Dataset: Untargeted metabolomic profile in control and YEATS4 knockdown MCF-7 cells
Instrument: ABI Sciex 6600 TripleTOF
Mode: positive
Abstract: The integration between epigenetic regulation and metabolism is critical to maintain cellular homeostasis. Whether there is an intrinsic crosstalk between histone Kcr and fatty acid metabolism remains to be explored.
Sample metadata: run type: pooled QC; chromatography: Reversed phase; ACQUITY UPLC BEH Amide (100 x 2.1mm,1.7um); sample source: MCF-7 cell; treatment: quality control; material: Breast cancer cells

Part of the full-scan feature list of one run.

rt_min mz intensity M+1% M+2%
6.27 284.172 1.9e3 - -
6.28 493.110 5.2e3 - -
6.28 830.446 3.2e3 64 -
6.29 144.016 8.3e3 - -
6.29 177.038 8.0e3 - -
6.29 982.229 4.1e3 39 -
6.29 164.022 3.1e3 - -
6.29 276.128 2.8e3 - -
6.29 660.164 2.8e3 - -
6.29 356.091 2.6e3 - -
6.29 272.080 2.4e3 - -
6.29 299.183 1.6e3 - -
6.29 843.382 1.6e3 - -
6.30 637.182 1.5e4 32 -
6.30 245.068 1.1e4 - -
6.30 479.089 8.2e3 - -
6.30 215.055 6.0e3 - -
6.30 675.136 4.1e3 - -
6.30 664.141 3.6e3 - -
6.30 178.513 3.6e3 - -
6.30 322.082 3.5e3 - -
6.30 649.129 3.0e3 - -
6.30 960.253 2.8e3 - -
6.30 187.060 2.1e3 - -
6.30 1033.191 1.6e3 - -
6.30 685.231 1.6e3 - -
6.30 842.483 1.6e3 - -
6.30 109.079 1.6e3 - -
6.30 125.094 1.6e3 - -
6.30 671.124 1.6e3 - -
6.31 745.442 1.5e4 54 13
6.31 88.041 1.3e4 - -
6.31 613.184 8.3e3 48 -
6.31 688.140 6.3e3 - -
6.31 74.025 6.1e3 - -
6.31 519.100 3.8e3 - -
6.31 386.081 2.6e3 - -
6.31 650.241 2.4e3 - -
6.31 1011.212 2.1e3 - -
6.31 838.206 2.0e3 - -
6.31 463.115 2.0e3 - -
6.31 537.185 1.6e3 - -
6.31 458.244 1.6e3 - -
6.31 611.208 1.6e3 - -
6.32 659.164 6.2e3 - -
6.32 490.196 4.8e3 - -
6.32 369.229 3.6e3 - -
6.32 263.097 2.6e3 - -
6.32 998.193 2.3e3 - -
6.32 1004.203 1.9e3 - -
6.32 673.368 1.7e3 - -
6.32 823.446 1.7e3 - -
6.32 635.165 1.7e3 - -
6.32 583.303 1.7e3 - -
6.33 325.126 1.3e4 - -
6.33 476.180 9.3e3 - -
6.33 348.057 7.6e3 - -
6.33 247.103 4.7e3 - -
6.33 171.997 4.0e3 - -
6.33 715.361 3.1e3 - -
6.33 241.138 3.1e3 - -
6.33 305.135 2.9e3 - -
6.33 679.380 2.2e3 - -
6.33 480.099 2.1e3 - -
6.33 489.212 2.1e3 - -
6.33 319.060 1.9e3 - -
6.33 672.217 1.9e3 - -
6.33 661.171 1.7e3 - -
6.33 467.241 1.6e3 - -
6.33 469.096 1.6e3 - -
6.34 381.093 1.4e4 - -
6.34 171.081 7.7e3 - -
6.34 289.060 7.5e3 - -
6.34 163.064 6.4e3 - -
6.34 360.163 6.4e3 - -
6.34 714.394 3.8e3 - -
6.34 1059.095 2.8e3 67 -
6.34 346.173 2.5e3 - -
6.34 681.152 2.5e3 49 -
6.34 357.224 2.3e3 - -
6.34 333.227 2.2e3 - -
6.34 707.250 2.2e3 - -
6.34 462.202 2.0e3 - -
6.34 697.117 1.8e3 - -
6.34 645.417 1.8e3 - -
6.34 696.168 1.8e3 - -
6.34 534.164 1.8e3 - -
6.34 676.130 1.8e3 - -
6.35 416.239 9.8e3 - -
6.35 358.137 9.3e3 - -
6.35 373.222 4.0e3 - -
6.35 375.235 2.3e3 - -
6.35 588.315 2.2e3 - -
6.35 364.139 2.0e3 - -
6.35 626.274 1.8e3 - -
6.35 517.275 1.7e3 - -
6.35 370.028 1.7e3 - -
6.36 288.130 6.7e3 - -
6.36 146.122 2.9e3 - -
6.36 255.107 2.4e3 - -
